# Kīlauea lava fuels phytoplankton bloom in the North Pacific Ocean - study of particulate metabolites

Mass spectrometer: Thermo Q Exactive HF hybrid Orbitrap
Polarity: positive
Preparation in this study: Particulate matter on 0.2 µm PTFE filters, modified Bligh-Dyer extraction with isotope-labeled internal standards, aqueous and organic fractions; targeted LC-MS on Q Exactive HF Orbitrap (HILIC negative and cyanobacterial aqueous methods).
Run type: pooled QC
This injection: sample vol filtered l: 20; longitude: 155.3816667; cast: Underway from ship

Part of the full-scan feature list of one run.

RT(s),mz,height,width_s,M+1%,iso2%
660,169.0086,5.8e4,1,-,-
660,394.3529,8.1e4,4,25,-
660,350.3265,6.4e4,6,-,-
660,102.0424,5.8e4,26,-,-
661,554.2567,6.1e4,6,-,-
661,123.0459,2.8e5,397,-,-
661,156.9906,2.3e5,1,-,-
661,131.0350,6.2e4,1,-,-
661,111.0205,7.4e5,6,-,-
661,111.5379,4.1e4,5,-,-
662,200.9912,3.7e4,5,-,-
662,156.9906,2.4e5,3,-,-
662,95.0496,8.3e4,3,-,-
662,355.2819,4.2e4,4,-,-
662,99.0140,3.4e4,4,-,-
663,114.0174,5.3e4,13,-,-
663,111.5379,4.8e4,5,-,-
663,111.0207,7.4e5,2,-,-
663,169.0088,5.5e4,11,-,-
663,195.0316,6.1e4,108,-,-
664,276.9132,1.6e5,463,-,-
664,490.3740,6.3e4,3,-,-
664,330.3367,9.4e4,3,24,-
664,158.9811,2.3e5,579,-,-
664,124.0413,8.0e4,30,-,-
665,222.5716,5.8e4,4,-,-
665,122.5582,3.6e4,18,-,-
665,156.9906,2.4e5,1,-,-
665,94.5460,1.7e5,9,-,-
665,102.0917,7.4e4,9,-,-
666,188.5634,1.5e5,13,-,-
666,200.9911,3.6e4,9,-,-
666,102.0258,5.6e4,13,-,-
666,133.0329,3.8e4,16,-,-
666,95.0496,1.1e5,2,-,-
666,141.9835,7.7e4,5,-,-
667,143.5621,4.3e4,3,-,-
667,372.0633,3.4e4,19,-,-
667,188.5633,1.6e5,1,-,-
667,222.5715,6.0e4,7,-,-
667,131.0350,4.8e4,2,-,-
667,209.5729,3.5e4,10,-,-
667,111.0205,8.2e5,8,-,-
668,188.5634,1.6e5,3,-,-
668,102.0917,8.1e4,6,-,-
668,99.0141,4.3e4,7,-,-
668,156.9906,2.4e5,9,-,-
669,111.5380,4.5e4,16,-,-
670,94.5467,1.5e5,9,-,-
671,278.9102,1.1e5,459,-,-
671,99.0141,3.8e4,8,-,-
671,131.0349,3.7e4,2,-,-
672,349.2738,1.7e5,3,29,-
672,102.0427,6.3e4,16,-,-
672,111.0235,3.7e4,5,-,-
673,141.9835,6.3e4,6,-,-
674,131.0350,5.3e4,3,-,-
674,156.9841,7.2e5,672,-,-
674,215.9799,3.5e5,17,6,-
674,392.2876,3.6e4,16,-,-
674,113.5176,3.3e4,12,-,-
675,103.9559,2.2e5,8,-,-
675,299.2581,5.7e4,7,-,-
675,156.9906,2.2e5,2,-,-
675,307.9108,1.3e5,370,-,-
675,141.9835,6.7e4,3,-,-
675,90.0089,3.9e4,4,-,-
676,95.0496,1.0e5,4,-,-
676,102.0917,7.0e4,5,-,-
676,169.0088,6.3e4,29,-,-
676,199.0076,3.5e4,246,-,-
676,94.5463,1.5e5,10,-,-
676,326.8400,9.9e4,242,-,-
676,90.0086,3.9e4,2,-,-
677,188.5634,1.5e5,13,-,-
677,123.5453,1.4e5,239,-,-
678,184.0373,8.1e4,276,-,-
678,141.9835,5.9e4,2,-,-
678,496.4210,3.5e4,5,-,-
679,99.0141,4.5e4,2,-,-
679,452.3948,9.0e4,4,32,-
679,95.0496,8.5e4,2,-,-
679,131.0350,5.5e4,3,-,-
680,349.2738,4.1e4,2,-,-
680,111.0236,3.6e4,7,-,-
681,222.5719,5.6e4,3,-,-
681,156.9906,2.2e5,6,-,-
681,102.0266,4.7e4,4,-,-
682,391.3418,4.8e4,5,-,-
682,146.5186,4.7e4,23,-,-
682,408.3684,1.8e5,5,20,-
682,756.4928,4.9e4,5,48,-
683,99.0141,3.9e4,6,-,-
683,102.0257,5.7e4,17,-,-
683,131.0351,5.6e4,5,-,-
684,90.0088,3.5e4,3,-,-
684,156.9906,2.1e5,2,-,-
684,94.5461,1.6e5,13,-,-
684,364.3421,8.5e4,4,27,-
684,103.9559,2.1e5,6,-,-
684,369.2976,4.8e4,4,-,-
684,112.0375,3.4e4,27,-,-
685,200.9909,3.4e4,7,-,-
685,111.0206,7.4e5,16,-,-
685,123.0405,5.7e5,7,-,-
685,188.5634,1.2e5,3,-,-
685,317.9398,6.4e4,194,-,-
686,403.2327,3.4e4,3,-,-
687,131.0351,5.3e4,5,-,-
687,111.0236,3.6e4,3,-,-
688,200.9909,4.1e4,6,-,-
688,99.0141,3.6e4,4,-,-
689,782.5082,3.7e4,5,-,-
690,123.0406,5.6e5,12,-,-
690,319.9368,4.9e4,112,-,-
690,331.2843,9.6e4,3,23,-
690,111.0236,3.7e4,3,-,-
691,156.9907,2.3e5,5,-,-
691,226.1458,9.9e4,3,25,-
691,313.2737,5.7e4,3,-,-
691,415.2368,5.3e4,3,-,-
691,111.5380,4.0e4,7,-,-
691,218.1571,3.7e4,14,-,-
691,246.6592,1.5e5,3,30,-
692,111.0206,8.3e5,7,-,-
692,94.5463,1.6e5,5,-,-
692,466.4106,5.6e4,5,-,-
692,90.0089,3.4e4,5,-,-
693,188.5634,1.4e5,8,-,-
693,95.0496,9.5e4,5,-,-
693,111.5380,5.0e4,5,-,-
693,102.0917,7.3e4,9,-,-
693,200.9909,3.7e4,8,-,-
694,156.9907,2.4e5,2,-,-
694,99.0141,3.5e4,2,-,-
694,147.0309,3.8e5,452,-,-
694,198.0171,6.3e4,10,-,-
695,94.5463,1.7e5,9,-,-
695,183.9886,6.5e4,67,-,-
695,141.9836,8.4e4,20,-,-
696,111.0205,7.4e5,2,-,-
696,124.0413,9.0e4,31,-,-
696,131.0351,6.2e4,6,-,-
696,448.2907,3.9e4,4,-,-
696,282.8567,3.6e4,80,-,-
697,188.5634,1.2e5,4,-,-
697,102.0424,4.9e4,12,-,-
697,217.9790,3.5e4,46,-,-
697,126.5423,4.9e4,10,-,-
697,200.9910,3.7e4,4,-,-
697,215.9800,3.3e5,21,-,-
699,94.5467,1.6e5,9,-,-
699,324.3261,6.5e4,3,-,-
699,102.0917,7.4e4,3,-,-
699,131.0348,6.0e4,3,-,-
700,188.5634,1.2e5,3,-,-
700,131.0351,5.8e4,8,-,-
700,173.9598,4.0e4,14,-,-
700,111.0206,7.7e5,6,-,-
700,123.0405,5.5e5,18,-,-
700,99.0141,3.6e4,6,-,-
701,95.0496,7.5e4,3,-,-
701,129.0405,4.8e4,132,-,-
702,102.0917,6.7e4,3,-,-
703,111.0206,7.0e5,2,-,-
703,256.2636,1.3e5,3,24,-
703,784.5244,5.6e4,7,44,-
703,270.2793,9.2e5,3,17,-
703,113.9640,3.1e5,23,-,-
703,156.9907,2.3e5,3,-,-
703,284.2949,3.6e4,3,-,-
704,222.5718,5.7e4,10,-,-
704,112.5198,3.5e4,6,-,-
704,111.5379,3.4e4,3,-,-
704,95.0496,7.3e4,2,-,-
705,448.2907,4.4e4,5,-,-
705,111.0206,7.8e5,3,-,-
705,99.0141,3.6e4,5,-,-
706,102.0917,6.6e4,3,-,-
706,111.5380,4.4e4,6,-,-
706,199.9880,5.4e5,4,-,-
706,188.5634,1.3e5,14,-,-
706,169.0088,5.9e4,10,-,-
707,476.2794,4.0e5,7,20,13
707,156.9906,2.2e5,4,-,-
707,481.2347,5.6e4,7,-,-
707,251.0468,5.5e4,4,-,-
707,459.2527,3.5e4,6,-,-
707,103.9559,2.3e5,25,-,-
707,99.0141,3.4e4,5,-,-
708,95.0495,8.0e4,2,-,-
708,524.4525,7.6e4,4,43,-
708,94.5460,1.6e5,9,-,-
708,441.2422,1.5e5,7,-,-
709,199.9880,5.5e5,17,-,-
709,102.0917,6.4e4,4,-,-
709,131.0349,5.3e4,2,-,-
710,123.5506,9.9e4,153,-,-
710,131.0350,4.5e4,2,-,-
711,111.5379,3.8e4,5,-,-
